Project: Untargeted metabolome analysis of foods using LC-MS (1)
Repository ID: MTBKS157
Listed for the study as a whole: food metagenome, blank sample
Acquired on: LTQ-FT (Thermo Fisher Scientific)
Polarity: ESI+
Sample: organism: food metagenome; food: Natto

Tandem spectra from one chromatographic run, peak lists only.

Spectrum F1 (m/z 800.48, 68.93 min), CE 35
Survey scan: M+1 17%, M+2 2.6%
{"x": [262.084,406.419,423.254,424.316,425.233,426.471,441.415,442.279,443.202,444.454,513.657,582.442,583.579,584.374,595.951,599.499,600.409,601.277,602.338,619.234,619.972,624.858,663.633,669.316,695.371,763.592,782.410,783.443],
 "abundance": [5.6,7.8,14.5,46.8,15.2,12.8,17.6,25.7,34.9,31.7,4.9,20.2,8.8,10.1,8.8,21.5,43.7,30.4,100.0,4.8,18.1,4.6,4.0,4.5,4.1,7.3,15.4,6.3]}

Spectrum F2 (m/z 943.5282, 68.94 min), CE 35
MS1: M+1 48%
{"x": [384.975,453.754,480.450,544.184,558.344,568.473,588.367,604.664,621.640,643.581,664.952,671.492,679.541,692.038,738.234,753.151,765.769,775.831,787.510,796.976,809.664,844.387,861.470,881.833,905.745,913.080,921.090,926.136],
 "abundance": [37.9,40.3,62.3,57.4,60.3,36.0,51.1,54.3,45.7,51.3,60.1,38.9,34.8,33.8,34.5,53.9,43.9,61.2,50.2,86.1,73.2,76.2,46.2,50.7,39.9,100.0,74.8,77.1]}

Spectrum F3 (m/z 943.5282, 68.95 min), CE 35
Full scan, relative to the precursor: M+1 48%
{"x": [375.405,387.384,459.112,511.065,584.502,586.646,630.017,634.679,688.099,699.397,716.477,726.701,731.487,768.315,787.622,812.278,813.276,827.171,845.766,859.851,866.604,869.546,887.887,900.633,905.022,908.624,926.553,929.729],
 "abundance": [18.0,47.8,18.2,30.9,37.6,34.2,89.0,63.1,29.8,21.9,16.1,18.2,38.2,32.9,56.4,28.0,23.3,34.2,95.5,71.8,17.5,43.6,41.1,100.0,46.0,23.9,49.6,22.1]}

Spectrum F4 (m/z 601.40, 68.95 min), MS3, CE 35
{"x": [175.158,217.017,228.272,229.265,233.249,249.242,257.584,282.362,284.348,341.501,352.137,397.588,406.672,409.606,412.294,423.347,424.402,425.176,437.507,442.507,443.441,451.482,460.495,474.285,501.194,565.441,581.487,583.336],
 "abundance": [9.5,11.7,38.7,29.7,6.1,13.6,69.2,4.1,10.7,9.9,8.0,8.5,11.7,44.0,45.5,18.8,8.9,67.3,6.6,15.0,58.4,13.8,9.1,12.9,10.4,10.5,17.2,100.0]}

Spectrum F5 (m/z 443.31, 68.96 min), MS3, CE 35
{"x": [163.959,219.318,231.355,246.975,276.147,289.281,354.506,384.037,385.404,425.456],
 "abundance": [4.0,8.3,14.0,5.0,7.7,19.1,14.4,19.1,3.4,100.0]}

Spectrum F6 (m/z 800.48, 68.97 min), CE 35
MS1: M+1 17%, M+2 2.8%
{"x": [321.919,407.411,423.781,424.426,425.431,426.465,441.789,443.469,444.396,582.730,584.349,599.585,600.368,601.317,602.375,617.382,618.153,618.996,620.262,637.499,669.230,674.308,677.363,689.515,702.783,712.909,757.365,758.539],
 "abundance": [7.1,6.3,16.2,41.4,22.4,23.2,49.1,51.4,28.8,11.9,21.4,12.7,62.1,79.1,100.0,6.2,8.7,21.0,14.4,6.3,9.1,6.1,5.7,24.2,7.8,7.2,9.6,6.9]}

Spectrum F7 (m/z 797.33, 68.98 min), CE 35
{"x": [365.281,383.432,405.378,423.371,441.338,581.480,598.721,599.368,617.094,635.061],
 "abundance": [3.6,2.3,7.9,47.0,64.0,23.7,5.6,100.0,20.2,2.7]}

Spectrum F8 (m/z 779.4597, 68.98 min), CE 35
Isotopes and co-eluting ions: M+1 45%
{"x": [325.145,329.897,337.369,364.919,403.174,423.345,485.148,511.175,513.288,517.563,535.585,549.369,581.417,582.097,599.255,599.873,617.458,675.627,689.131,704.460,713.164,718.677,723.421,725.709,735.799,759.729,761.318,771.151],
 "abundance": [7.1,8.6,9.0,3.3,8.9,94.1,4.2,3.6,3.3,7.6,4.1,7.5,100.0,3.3,35.0,8.6,4.9,24.3,5.3,8.5,17.7,9.5,26.9,12.6,5.1,8.8,39.4,8.3]}

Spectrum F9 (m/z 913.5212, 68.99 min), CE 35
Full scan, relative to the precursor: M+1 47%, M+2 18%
{"x": [314.218,407.092,410.283,427.414,583.287,599.752,648.000,670.183,699.792,716.115,737.218,753.029,754.683,765.799,771.455,775.966,779.764,782.387,798.632,799.515,800.581,839.251,849.245,852.794,870.347,881.680,887.086,896.232],
 "abundance": [17.4,26.3,16.1,36.0,23.8,24.7,24.8,31.3,19.6,21.7,18.8,26.5,22.3,27.2,28.2,47.4,17.1,22.4,22.5,53.6,15.9,46.6,19.1,38.5,43.7,18.7,57.4,100.0]}

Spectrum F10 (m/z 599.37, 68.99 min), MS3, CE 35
{"x": [189.103,191.023,203.239,207.003,214.993,217.229,229.079,273.490,279.494,281.207,287.427,323.144,351.127,365.432,379.347,383.305,391.273,393.108,405.281,421.257,423.389,437.485,441.343,457.412,483.125,557.340,563.437,581.440],
 "abundance": [3.9,3.3,5.2,3.4,3.2,2.3,5.0,3.2,2.2,6.4,3.3,3.8,8.8,6.0,3.4,5.0,3.9,3.4,19.8,4.2,52.8,3.5,29.9,2.2,2.3,2.9,2.4,100.0]}

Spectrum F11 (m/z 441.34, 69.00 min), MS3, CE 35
{"x": [159.115,163.183,177.387,185.241,189.216,195.244,205.214,207.318,217.177,227.090,229.114,233.153,257.417,261.377,285.162,353.280,355.416,365.473,367.469,383.451,399.467,405.449,411.414,423.405],
 "abundance": [2.1,3.5,2.3,2.4,2.6,7.1,3.4,2.8,2.5,4.5,3.7,3.3,4.1,4.6,2.4,2.5,2.2,4.8,2.3,8.7,2.1,11.4,9.7,100.0]}

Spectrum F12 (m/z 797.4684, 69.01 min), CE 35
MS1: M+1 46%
{"x": [405.465,423.373,441.293,581.356,599.308,617.037,634.881],
 "abundance": [7.1,44.5,54.2,22.5,100.0,16.3,2.0]}

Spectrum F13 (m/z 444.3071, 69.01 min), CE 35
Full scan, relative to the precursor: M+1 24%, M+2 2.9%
{"x": [301.323,327.222,398.331,426.279],
 "abundance": [25.9,61.2,30.4,100.0]}

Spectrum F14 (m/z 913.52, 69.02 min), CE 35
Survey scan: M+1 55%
{"x": [277.347,297.144,424.336,426.384,442.316,537.555,555.693,557.410,558.759,585.712,597.227,599.163,642.542,704.343,715.669,718.516,750.484,767.559,770.032,801.055,831.948,839.271,852.072,869.554,870.633,884.720,886.952,896.500],
 "abundance": [23.0,23.8,22.7,99.1,21.2,46.1,19.9,32.6,21.3,26.8,60.3,37.6,87.4,23.2,55.1,29.1,51.5,69.9,73.6,100.0,28.0,39.2,77.4,19.9,36.9,28.9,18.9,86.4]}

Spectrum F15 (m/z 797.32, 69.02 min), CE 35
{"x": [383.289,405.335,423.321,441.265,581.384,599.336,616.992,635.003],
 "abundance": [2.4,6.0,49.2,60.1,24.0,100.0,17.1,4.0]}

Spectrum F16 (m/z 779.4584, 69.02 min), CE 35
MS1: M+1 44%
{"x": [385.337,411.951,423.452,485.294,500.138,519.985,566.413,581.344,598.820,605.709,623.981,642.431,644.276,657.622,662.166,692.943,697.433,732.733,760.455,761.222],
 "abundance": [16.1,24.0,24.0,32.9,18.6,18.6,94.9,19.2,33.0,22.7,14.8,19.1,26.4,10.9,18.7,82.3,46.0,33.1,100.0,8.4]}

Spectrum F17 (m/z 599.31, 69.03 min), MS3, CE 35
{"x": [177.097,186.972,203.119,215.331,217.197,221.112,243.354,247.151,261.221,269.254,299.254,315.223,323.044,349.450,351.185,363.219,365.341,379.302,383.445,405.402,419.352,423.385,435.402,441.308,461.206,545.422,563.489,581.538],
 "abundance": [3.9,4.7,6.8,3.2,3.0,4.4,2.5,5.0,4.0,6.0,4.8,3.6,2.6,4.4,6.3,4.4,7.3,4.3,2.4,16.3,9.3,52.6,4.0,38.9,3.1,3.1,9.4,100.0]}

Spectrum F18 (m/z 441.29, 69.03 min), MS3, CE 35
{"x": [163.193,189.105,195.031,203.311,215.406,247.224,283.233,287.259,301.191,309.448,329.372,365.312,381.383,383.461,405.365,411.543,423.492],
 "abundance": [3.3,2.5,5.2,7.2,2.2,2.2,2.1,2.5,4.4,2.9,2.4,3.8,4.1,5.7,6.2,3.1,100.0]}

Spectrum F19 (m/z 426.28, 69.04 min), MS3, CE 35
{"x": [240.164,268.180,286.194,327.244,380.263,398.331,408.256],
 "abundance": [2.6,8.8,72.7,6.5,35.9,100.0,10.3]}

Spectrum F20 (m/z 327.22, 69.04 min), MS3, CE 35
{"x": [98.017,143.049,187.112,237.347,255.229,281.327],
 "abundance": [17.3,5.6,100.0,7.7,77.7,4.5]}

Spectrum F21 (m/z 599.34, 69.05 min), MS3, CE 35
{"x": [195.235,203.116,215.262,217.159,229.322,231.527,233.272,241.275,243.237,271.194,275.214,281.479,351.221,365.350,381.418,383.332,391.130,405.463,409.292,423.458,441.417,483.114,487.595,519.655,539.104,553.500,571.513,581.490],
 "abundance": [3.8,10.3,7.0,4.9,3.3,3.6,5.0,3.1,4.0,7.0,3.7,3.9,16.3,7.7,5.3,4.0,3.7,21.6,4.2,67.1,45.3,4.8,3.3,3.1,4.3,6.9,2.7,100.0]}

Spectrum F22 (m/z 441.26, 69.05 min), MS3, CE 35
{"x": [163.094,175.138,187.293,195.220,217.155,217.906,243.431,245.347,247.589,255.336,260.581,281.279,365.447,381.596,383.587,393.622,405.474,411.271,423.448],
 "abundance": [2.8,2.2,2.1,5.7,3.8,2.4,2.1,3.0,2.1,5.2,2.7,6.5,2.7,11.7,7.5,3.2,12.9,5.7,100.0]}

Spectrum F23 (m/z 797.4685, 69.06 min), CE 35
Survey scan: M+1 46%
{"x": [405.440,423.335,441.302,581.300,599.305,617.081],
 "abundance": [6.5,42.0,52.9,20.2,100.0,13.8]}

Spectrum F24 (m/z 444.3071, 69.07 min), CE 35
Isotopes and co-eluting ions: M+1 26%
{"x": [301.288,327.268,398.324,426.285],
 "abundance": [23.5,67.3,30.7,100.0]}

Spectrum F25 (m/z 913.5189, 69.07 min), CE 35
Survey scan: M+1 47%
{"x": [311.330,342.247,426.096,427.385,499.360,523.514,589.943,610.620,614.144,615.217,620.100,628.546,671.362,688.589,710.459,757.568,767.632,803.543,812.395,814.562,828.093,852.209,854.558,864.959,869.282,880.989,896.317,897.409],
 "abundance": [15.1,12.8,38.4,32.1,46.9,15.9,14.1,14.1,24.4,15.3,12.8,13.5,22.1,12.9,14.9,20.0,16.3,33.6,12.7,20.3,27.3,13.6,42.3,15.8,18.1,100.0,87.4,35.3]}

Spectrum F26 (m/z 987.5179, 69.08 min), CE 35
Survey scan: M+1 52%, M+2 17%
{"x": [297.979,405.107,481.374,541.349,552.744,558.260,647.304,757.651,775.724,781.261,786.707,817.590,825.354,848.180,868.560,869.726,873.486,916.125,920.284,925.598,932.735,942.712,943.563,947.822,950.268,951.031,956.202,968.980],
 "abundance": [32.1,44.9,48.8,66.4,33.8,34.2,42.3,59.0,63.7,39.7,84.3,47.6,36.0,37.9,32.0,72.9,35.4,89.1,36.8,100.0,41.2,58.0,49.0,64.2,37.1,86.1,36.7,74.2]}

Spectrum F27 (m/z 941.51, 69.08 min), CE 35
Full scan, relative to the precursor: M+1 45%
{"x": [491.165,498.459,599.507,639.005,659.585,688.763,692.438,739.378,795.742,798.455,811.406,823.843,824.596,827.388,830.643,837.066,849.023,864.735,875.267,877.758,886.400,895.687,909.253,916.738,918.639,922.126,923.681,930.708],
 "abundance": [19.5,59.9,25.3,14.1,15.7,21.4,17.6,33.0,36.1,100.0,23.8,66.3,32.6,21.3,42.4,24.3,44.1,45.6,48.7,14.6,16.2,26.2,28.3,23.2,37.4,44.9,31.5,17.6]}

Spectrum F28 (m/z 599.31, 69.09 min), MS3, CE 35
{"x": [187.257,201.268,211.126,215.262,221.348,227.253,229.176,233.158,247.060,267.144,287.287,297.123,333.097,351.004,365.380,379.303,393.625,403.461,405.458,407.317,411.248,423.371,425.418,441.302,487.492,527.475,563.548,581.458],
 "abundance": [3.1,3.0,2.6,2.3,2.6,4.1,2.6,2.6,2.3,2.8,4.1,3.6,2.8,10.6,10.2,4.3,2.7,2.8,19.8,2.6,2.3,78.0,2.2,47.9,2.2,3.0,12.4,100.0]}

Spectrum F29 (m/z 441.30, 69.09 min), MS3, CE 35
{"x": [146.990,176.929,187.015,189.164,201.245,203.124,206.927,226.980,231.323,233.205,235.279,247.399,255.292,261.205,281.400,287.303,365.653,383.468,393.468,395.217,405.404,411.197,423.388],
 "abundance": [7.1,2.3,3.1,3.3,7.2,5.4,2.8,3.3,5.3,8.5,2.6,2.7,3.6,2.3,3.3,3.5,4.9,7.5,2.6,2.2,21.9,8.9,100.0]}

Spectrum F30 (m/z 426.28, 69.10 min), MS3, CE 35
{"x": [268.183,286.202,327.250,380.279,398.325,408.306],
 "abundance": [11.5,66.4,8.0,30.5,100.0,8.5]}

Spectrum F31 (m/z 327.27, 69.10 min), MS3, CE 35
{"x": [97.966,143.147,187.133,237.199,238.329,255.168,281.323],
 "abundance": [15.1,4.6,100.0,12.8,4.4,88.0,4.7]}

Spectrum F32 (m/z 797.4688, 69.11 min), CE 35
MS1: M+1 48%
{"x": [351.159,365.228,405.355,423.347,441.282,458.766,581.469,599.295,617.031],
 "abundance": [2.0,2.4,9.4,51.8,58.8,2.1,25.6,100.0,17.7]}

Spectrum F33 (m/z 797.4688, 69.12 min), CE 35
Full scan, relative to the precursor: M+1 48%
{"x": [365.303,405.299,423.435,441.320,563.378,581.444,599.308,616.999,635.062],
 "abundance": [3.1,8.0,39.3,56.8,2.7,19.5,100.0,16.1,3.9]}

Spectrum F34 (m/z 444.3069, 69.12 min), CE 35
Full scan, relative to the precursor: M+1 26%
{"x": [301.269,327.262,398.342,426.256],
 "abundance": [22.1,61.3,30.9,100.0]}

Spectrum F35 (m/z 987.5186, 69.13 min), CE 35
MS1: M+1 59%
{"x": [304.709,347.316,368.345,386.369,405.232,458.080,562.658,572.288,611.665,723.670,726.621,746.284,756.001,784.524,797.140,806.485,809.239,822.396,839.257,840.954,855.259,874.500,918.330,953.177,957.858,968.413,969.423,970.987],
 "abundance": [41.5,15.6,9.9,12.0,19.2,33.9,18.4,14.3,22.2,18.8,27.8,14.8,11.3,40.8,48.3,23.3,23.3,16.6,15.1,95.5,72.9,12.3,11.5,13.7,100.0,12.0,61.7,10.6]}

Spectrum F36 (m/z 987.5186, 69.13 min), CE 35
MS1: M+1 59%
{"x": [452.743,520.588,558.751,588.490,621.474,665.515,688.228,695.772,702.019,715.374,755.389,757.363,764.625,775.676,799.294,834.688,838.811,862.676,871.059,873.569,884.267,893.885,904.553,906.620,941.664,959.740,970.442,975.324],
 "abundance": [27.6,29.1,32.9,42.4,25.0,56.7,36.2,46.1,28.6,21.0,22.1,58.2,38.1,54.2,25.6,34.8,36.2,22.2,49.5,29.2,65.2,23.6,30.2,26.9,41.2,100.0,41.3,28.4]}

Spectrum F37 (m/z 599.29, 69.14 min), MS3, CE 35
{"x": [203.201,207.112,215.082,216.976,229.311,235.055,241.195,243.073,245.413,247.188,281.659,349.431,351.286,365.154,375.135,379.212,403.639,405.230,419.212,419.936,421.388,423.325,439.606,441.471,461.419,555.221,563.474,581.549],
 "abundance": [3.1,3.2,4.2,6.0,3.5,2.9,3.4,4.4,3.6,10.4,4.4,8.8,6.6,2.9,3.0,3.3,3.8,20.7,9.9,2.6,5.9,74.7,3.6,43.1,3.6,4.0,5.6,100.0]}

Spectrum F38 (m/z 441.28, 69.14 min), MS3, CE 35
{"x": [177.246,184.995,187.105,192.988,203.121,205.064,207.149,213.089,217.268,219.031,229.358,235.114,247.205,283.327,287.382,301.375,381.695,383.198,405.512,411.628,423.463],
 "abundance": [2.6,2.2,4.2,2.3,3.8,2.3,5.2,2.8,4.4,2.3,2.9,5.7,2.8,3.1,4.3,6.9,4.9,4.7,15.1,3.0,100.0]}

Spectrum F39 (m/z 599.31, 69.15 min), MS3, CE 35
{"x": [196.931,203.154,219.401,229.387,233.237,239.099,241.332,243.182,247.441,295.348,303.355,335.422,351.164,361.537,365.441,376.804,379.291,381.521,383.433,403.387,405.601,419.339,423.477,433.444,439.124,441.477,581.370],
 "abundance": [2.9,2.4,2.5,6.9,4.6,6.2,4.7,3.2,7.7,5.5,3.7,4.3,16.1,2.5,6.1,2.3,4.4,4.1,14.7,6.6,20.3,4.0,53.0,2.5,3.2,24.0,100.0]}

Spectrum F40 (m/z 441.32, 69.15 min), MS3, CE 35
{"x": [151.730,162.154,177.219,178.878,187.314,195.304,201.124,215.380,217.147,229.357,231.368,249.195,259.594,275.247,281.136,285.369,315.183,329.344,363.362,365.376,369.483,383.613,397.480,405.462,423.390],
 "abundance": [4.5,5.8,3.5,2.1,3.3,2.7,2.1,3.6,5.2,2.4,3.6,7.9,2.2,5.4,4.6,2.5,4.5,6.2,4.0,3.0,3.2,7.2,2.3,15.1,100.0]}

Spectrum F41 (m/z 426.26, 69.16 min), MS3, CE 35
{"x": [268.311,286.277,327.354,380.302,398.226,408.195],
 "abundance": [12.1,69.2,6.4,30.1,100.0,10.5]}

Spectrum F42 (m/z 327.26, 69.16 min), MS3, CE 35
{"x": [97.998,143.199,187.045,237.260,238.053,255.245,281.319],
 "abundance": [20.8,6.9,100.0,13.1,3.5,97.7,2.4]}

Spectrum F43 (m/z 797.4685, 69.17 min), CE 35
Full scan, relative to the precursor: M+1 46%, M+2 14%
{"x": [365.295,383.465,405.380,423.342,441.289,581.347,599.315,617.094,635.073],
 "abundance": [2.7,2.6,6.6,40.4,59.3,18.7,100.0,19.9,2.4]}

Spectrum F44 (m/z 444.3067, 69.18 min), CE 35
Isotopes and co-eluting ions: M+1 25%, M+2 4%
{"x": [301.305,302.323,327.271,328.348,398.248,399.396,426.302,427.274],
 "abundance": [22.7,7.0,60.6,20.0,25.7,11.2,100.0,40.6]}

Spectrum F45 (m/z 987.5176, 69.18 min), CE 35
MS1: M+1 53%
{"x": [415.134,435.187,485.585,560.418,569.280,570.537,591.443,608.691,611.562,621.640,740.103,781.596,792.448,797.417,799.644,804.913,830.318,839.636,853.603,870.685,876.141,900.612,916.495,936.776,948.358,950.230,951.462,969.203],
 "abundance": [53.5,48.7,26.8,26.5,38.9,39.3,76.2,34.0,30.6,28.1,51.3,25.4,31.2,39.3,41.3,28.4,26.0,45.2,30.4,81.8,74.7,46.1,48.3,42.5,100.0,49.0,35.8,59.9]}

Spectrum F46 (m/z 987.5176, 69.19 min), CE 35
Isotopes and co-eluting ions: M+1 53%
{"x": [278.323,544.943,567.768,586.601,588.907,611.012,687.546,693.070,726.664,757.880,776.546,832.868,841.246,843.481,856.266,870.395,871.540,904.968,905.748,926.195,939.804,940.820,943.986,946.665,949.888,966.278,969.876,970.716],
 "abundance": [32.9,28.6,28.5,39.3,28.5,28.5,51.4,28.2,30.7,31.6,22.6,36.2,100.0,54.1,27.5,23.6,41.4,33.6,35.1,37.1,22.2,32.7,25.6,32.6,59.9,66.4,70.3,54.2]}

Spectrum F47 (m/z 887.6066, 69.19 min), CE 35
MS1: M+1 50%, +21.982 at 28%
{"x": [239.049,547.756,661.718,674.011,719.488,722.537,760.053,772.615,808.509,813.654,851.522,854.489,872.239],
 "abundance": [18.2,49.1,16.2,33.5,8.7,12.2,29.4,9.1,24.4,8.3,100.0,47.7,75.9]}

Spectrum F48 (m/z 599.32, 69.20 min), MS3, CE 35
{"x": [191.313,199.453,221.312,227.370,241.371,244.902,247.493,271.209,281.262,282.864,283.926,287.161,301.434,309.471,323.182,350.929,377.278,379.218,389.252,403.255,405.482,407.390,419.475,421.631,423.341,441.479,527.488,581.479],
 "abundance": [3.7,4.5,3.0,5.1,6.0,4.0,8.1,5.8,3.2,3.4,3.0,5.9,6.2,4.1,6.6,12.6,3.2,6.7,4.9,5.0,11.5,5.4,7.5,4.4,78.5,30.2,6.2,100.0]}

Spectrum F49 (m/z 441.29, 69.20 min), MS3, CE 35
{"x": [139.126,173.165,175.241,188.991,203.227,229.300,245.253,247.306,261.122,269.360,281.207,283.046,287.497,301.204,353.287,383.326,395.504,405.400,423.355],
 "abundance": [3.1,2.7,2.8,12.5,4.2,3.5,5.2,10.4,7.2,5.1,4.8,11.7,2.1,10.6,2.1,4.2,3.1,3.8,100.0]}

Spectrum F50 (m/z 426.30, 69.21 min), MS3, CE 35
{"x": [240.109,268.130,286.213,327.208,380.299,398.239,408.249],
 "abundance": [2.8,9.9,76.5,6.8,32.6,100.0,9.8]}

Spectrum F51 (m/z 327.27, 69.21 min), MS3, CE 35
{"x": [97.996,143.135,168.988,187.049,237.213,238.246,255.205],
 "abundance": [22.5,4.4,2.0,100.0,16.8,3.6,87.3]}
